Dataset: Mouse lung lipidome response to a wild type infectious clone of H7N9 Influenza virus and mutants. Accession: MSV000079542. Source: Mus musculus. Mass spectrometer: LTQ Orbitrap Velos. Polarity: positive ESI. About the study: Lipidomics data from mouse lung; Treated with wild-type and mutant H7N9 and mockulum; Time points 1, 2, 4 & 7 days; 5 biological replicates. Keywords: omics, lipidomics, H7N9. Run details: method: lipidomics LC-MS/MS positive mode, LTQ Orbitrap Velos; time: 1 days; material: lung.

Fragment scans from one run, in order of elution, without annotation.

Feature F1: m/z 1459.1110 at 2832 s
939.745 100
770.666 9
756.648 82
717.667 5
703.677 52

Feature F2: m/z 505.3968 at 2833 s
496.888 7
488.339 30
487.459 100
486.572 15
475.547 4
474.929 6
469.415 9
463.553 5
462.507 4
461.344 7
460.259 47
447.467 6
446.762 15
445.453 17
444.525 3
443.695 5
442.431 11
431.353 7
428.263 3
427.468 4
417.239 8
415.395 5
399.944 4
375.235 4
371.341 3
367.334 4
299.346 4
283.153 10
282.198 3
281.235 7
268.150 3
267.320 6
265.289 4
223.119 4
184.100 12
174.121 4

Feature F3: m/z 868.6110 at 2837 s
851.684 18
850.795 74
849.858 17
838.731 6
836.663 13
832.750 6
810.745 23
809.762 29
808.689 18
805.204 6
787.830 10
786.978 8
781.553 16
770.697 12
767.634 42
727.793 14
726.817 7
725.742 19
708.615 8
701.605 6
683.730 91
669.708 9
653.722 10
628.527 9
611.622 100
595.396 6
584.447 12
570.221 9
564.326 22
497.117 13
480.468 8
361.218 8
324.340 12
258.083 86
208.030 6
184.095 8

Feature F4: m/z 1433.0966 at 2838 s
1082.227 4
915.439 4
914.657 100
913.677 88
745.634 8
744.580 5
731.589 70
730.616 69
718.780 4
717.636 4
704.611 46
703.655 56

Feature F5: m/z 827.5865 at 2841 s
307.980 7
306.980 11
305.979 14
185.076 9
184.072 100
124.999 3
104.106 7

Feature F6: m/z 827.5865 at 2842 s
810.618 11
809.626 100
808.643 27
791.614 6
769.672 44
768.554 12
767.559 12
750.445 4
725.659 4
724.578 4
708.627 4
645.589 5
644.651 4
642.651 14
628.579 10
525.462 5
524.532 6
308.046 12
306.952 21
305.917 18
185.008 5
183.969 32

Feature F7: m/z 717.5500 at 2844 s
700.562 5
699.575 27
658.573 14
619.416 8
534.479 3
183.982 100

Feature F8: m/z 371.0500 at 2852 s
355.109 24
353.038 29
329.016 100
325.345 4
311.056 11
295.009 12
269.060 4
259.139 37
241.203 10
194.990 24
147.087 8
128.997 11

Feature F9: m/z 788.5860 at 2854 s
770.670 5
730.671 5
729.644 4
647.580 19
603.615 100
184.019 10

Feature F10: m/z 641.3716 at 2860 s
624.585 14
623.636 53
622.898 18
606.463 7
605.628 5
595.642 8
583.599 19
582.376 13
581.359 5
580.541 10
578.510 18
569.669 3
565.560 7
562.587 6
560.581 4
543.582 3
518.498 3
511.475 5
477.582 7
449.439 4
447.453 7
433.463 4
383.310 4
355.380 89
353.380 8
341.350 5
339.381 3
285.198 3
284.207 3
283.227 7
269.282 5
203.200 3
194.955 100
184.073 4
157.100 4

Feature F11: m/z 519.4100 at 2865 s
503.308 8
502.522 100
501.469 68
500.548 33
483.495 4
477.523 5
475.564 3
474.408 22
473.425 8
461.405 8
456.348 7
447.539 3
445.419 6
443.371 5
281.228 8
280.305 19
255.156 5
184.051 4

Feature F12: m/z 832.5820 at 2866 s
814.698 9
773.655 5
731.563 15
647.633 26
611.603 3
446.382 3
355.068 12
221.927 14
183.995 100

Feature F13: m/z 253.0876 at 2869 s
235.206 100
217.264 34
212.082 5
211.008 75
207.227 15
197.202 7
195.845 5
195.020 54
193.114 23
183.230 7
177.056 4
175.083 5
169.182 8
167.109 4
161.180 3
151.177 4
141.185 4

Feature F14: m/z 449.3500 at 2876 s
433.112 8
432.284 3
431.337 44
430.338 4
413.442 5
404.277 7
393.159 3
391.367 3
389.105 8
386.197 9
361.247 4
309.220 30
308.111 27
307.121 9
291.120 100
290.116 92
289.094 31
277.219 3
150.950 4
149.974 5
148.949 6
143.074 19
142.069 51
141.055 71
100.137 9
99.074 18

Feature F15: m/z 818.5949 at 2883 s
801.630 6
800.775 30
799.930 5
786.658 3
760.706 5
759.700 9
758.763 6
731.698 3
677.620 3
635.662 4
633.682 100
633.030 6
561.682 10
518.460 5
258.118 5
183.990 17

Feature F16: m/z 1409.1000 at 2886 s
889.697 100
720.710 8
706.653 73
704.484 3
703.652 62

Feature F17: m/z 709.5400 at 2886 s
187.080 4
186.077 30
185.076 34
184.072 100
124.999 3

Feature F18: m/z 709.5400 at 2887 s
187.034 5
186.035 36
185.039 44
184.046 100

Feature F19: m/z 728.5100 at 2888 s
669.443 7
545.452 37
523.469 46
413.205 4
211.205 3
184.072 5
146.981 100
95.085 4

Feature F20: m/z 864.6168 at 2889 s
835.047 5
737.921 4
669.445 5
545.453 7
523.470 11
499.486 4
486.729 4
474.766 4
456.094 4
322.747 4
184.072 100
146.981 15
124.998 5
104.107 5
95.059 4

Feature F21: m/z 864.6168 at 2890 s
847.541 6
846.678 54
834.635 6
832.712 11
806.682 75
805.717 27
805.012 15
801.614 11
792.611 6
788.658 6
783.760 6
782.650 10
777.560 9
766.580 8
747.851 6
745.514 7
729.729 9
728.701 83
723.696 9
681.568 8
679.723 100
678.975 16
665.701 9
664.565 6
651.672 58
608.408 8
607.467 5
604.553 7
591.738 5
577.581 6
540.575 69
523.538 9
522.863 5
515.176 6
371.227 11
184.031 11

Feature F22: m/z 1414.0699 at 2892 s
1355.257 5
891.782 5
890.661 6
722.647 10
721.612 14
720.623 10
708.599 63
707.619 100
706.622 62

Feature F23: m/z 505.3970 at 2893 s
497.593 4
496.923 15
488.535 29
487.507 100
486.485 20
473.434 4
470.393 4
469.541 10
464.742 5
463.419 14
461.147 6
460.384 59
459.368 9
449.352 4
448.519 4
446.492 5
431.359 9
430.456 8
429.324 5
417.483 5
408.441 5
406.288 4
392.433 4
364.386 4
333.117 5
323.117 4
285.332 6
283.082 7
281.210 4
272.115 6
266.256 12
265.271 7
264.228 5
251.209 4
221.101 7
111.119 4

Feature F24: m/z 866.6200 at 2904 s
849.608 8
848.670 43
834.790 11
832.639 5
821.910 6
808.683 37
807.535 31
806.605 7
803.731 5
792.716 8
785.654 9
779.512 5
778.865 7
772.786 7
768.852 5
764.659 6
763.619 5
755.882 5
749.684 6
743.863 4
737.822 5
730.754 10
704.593 5
683.561 9
681.749 100
675.741 6
654.776 7
653.658 13
627.344 11
625.727 5
610.280 6
582.213 5
568.387 6
555.532 8
528.500 9
184.059 10

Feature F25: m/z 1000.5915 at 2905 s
983.366 19
982.064 57
964.081 61
950.990 20
942.068 67
940.563 22
927.152 26
920.986 18
918.646 30
902.728 25
858.825 33
829.721 17
824.758 24
806.648 100
795.794 54
778.960 27
749.720 20
744.703 46
743.297 30
730.907 20
728.685 27
717.653 43
706.872 32
686.599 20
679.781 23
631.721 52
617.741 32
614.579 27
581.532 40
569.495 18
558.276 46
555.625 27
527.372 25
384.439 17
354.351 19
335.311 19

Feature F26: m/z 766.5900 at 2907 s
749.683 6
748.746 10
734.716 5
721.583 25
708.604 16
707.455 27
661.448 4
625.607 42
624.640 4
583.537 9
496.475 21
184.037 100

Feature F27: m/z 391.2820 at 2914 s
373.425 7
279.146 98
261.116 16
167.009 23
149.004 100
113.125 36

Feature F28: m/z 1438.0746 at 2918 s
1379.124 6
915.644 6
889.689 6
746.619 16
733.422 4
732.631 100
720.621 14
706.609 89

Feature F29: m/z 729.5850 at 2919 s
712.769 13
671.530 46
670.570 9
547.547 4
184.998 11
184.037 100

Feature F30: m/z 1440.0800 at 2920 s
1381.227 8
917.806 4
916.791 7
891.706 3
890.746 6
748.655 9
747.694 12
746.690 9
734.668 70
733.670 100
732.657 60
722.675 7
721.705 14
720.709 10
708.655 48
707.668 92
706.665 73

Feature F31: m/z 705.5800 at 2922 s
687.707 21
664.422 6
618.515 6
186.218 7
185.150 14
184.052 100

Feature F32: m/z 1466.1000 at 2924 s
1407.268 5
917.729 4
916.725 5
748.658 8
747.675 15
746.666 8
734.641 51
733.669 100
732.657 62

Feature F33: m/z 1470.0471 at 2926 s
1470.048 18
1434.011 7
1414.397 6
1411.401 14
1341.151 5
1298.267 5
1117.238 28
1104.975 10
1104.244 20
952.117 4
947.788 12
918.464 6
890.788 5
766.568 5
765.489 5
764.590 100
763.797 17
762.531 9
760.690 6
750.807 5
749.659 11
746.592 7
738.585 23
737.736 13
736.643 23
735.706 34
734.759 52
733.775 8
732.741 15
722.797 7
709.058 7
707.654 17
706.544 63
664.608 10
549.588 6
476.346 5

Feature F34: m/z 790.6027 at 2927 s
772.669 4
732.569 99
649.578 29
605.618 100
183.993 14

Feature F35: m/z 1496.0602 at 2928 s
1438.176 13
1374.196 8
1143.687 19
1143.080 11
1131.745 18
1130.528 18
1014.500 8
977.788 9
948.549 8
916.971 5
891.516 11
890.868 9
889.707 6
821.873 5
804.876 8
794.981 8
791.796 100
790.755 58
779.708 30
767.944 6
765.673 96
764.672 73
749.668 16
748.693 6
747.922 12
746.949 25
734.775 9
733.770 80
732.729 88
731.451 5
728.781 14
721.653 14
709.948 8
707.743 30
706.697 22
669.555 12

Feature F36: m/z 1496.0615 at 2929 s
1437.234 19
1394.248 4
1380.292 5
1167.024 4
1131.083 20
1129.973 26
1092.897 9
990.885 5
947.845 6
915.725 14
895.868 4
888.729 4
849.975 4
837.077 5
806.868 3
804.692 5
790.784 52
789.897 9
778.825 13
776.781 6
764.709 100
763.747 12
762.780 16
748.706 33
747.976 9
746.662 7
734.644 10
733.773 5
732.739 70
720.699 8
707.690 6
706.739 43
704.609 4
690.684 4
524.250 8
362.271 3

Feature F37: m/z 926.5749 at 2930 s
911.173 12
909.633 25
908.732 100
894.733 18
890.664 22
883.706 5
868.685 5
867.630 27
850.567 6
844.715 7
829.093 8
811.609 9
808.717 7
791.504 9
773.786 8
732.651 16
728.648 10
687.698 7
670.370 10
667.595 6
665.721 8
656.701 6
622.526 6
603.325 7
566.343 9
560.271 6
555.919 9
533.433 14
528.253 6
480.295 5
476.192 7
419.286 14
393.319 7
345.195 12
333.356 6
243.104 11

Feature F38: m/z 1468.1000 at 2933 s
186.077 11
185.076 21
184.072 100
124.999 5

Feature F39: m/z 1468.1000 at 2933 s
1409.245 7
918.768 6
917.744 6
916.698 4
749.657 10
748.661 18
747.658 11
746.709 4
736.712 28
735.641 75
734.647 100
733.658 79
732.657 29

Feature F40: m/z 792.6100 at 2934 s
774.787 7
734.667 24
733.741 7
651.704 22
623.620 100
607.665 27
606.841 5
605.675 3
522.462 3
184.035 19
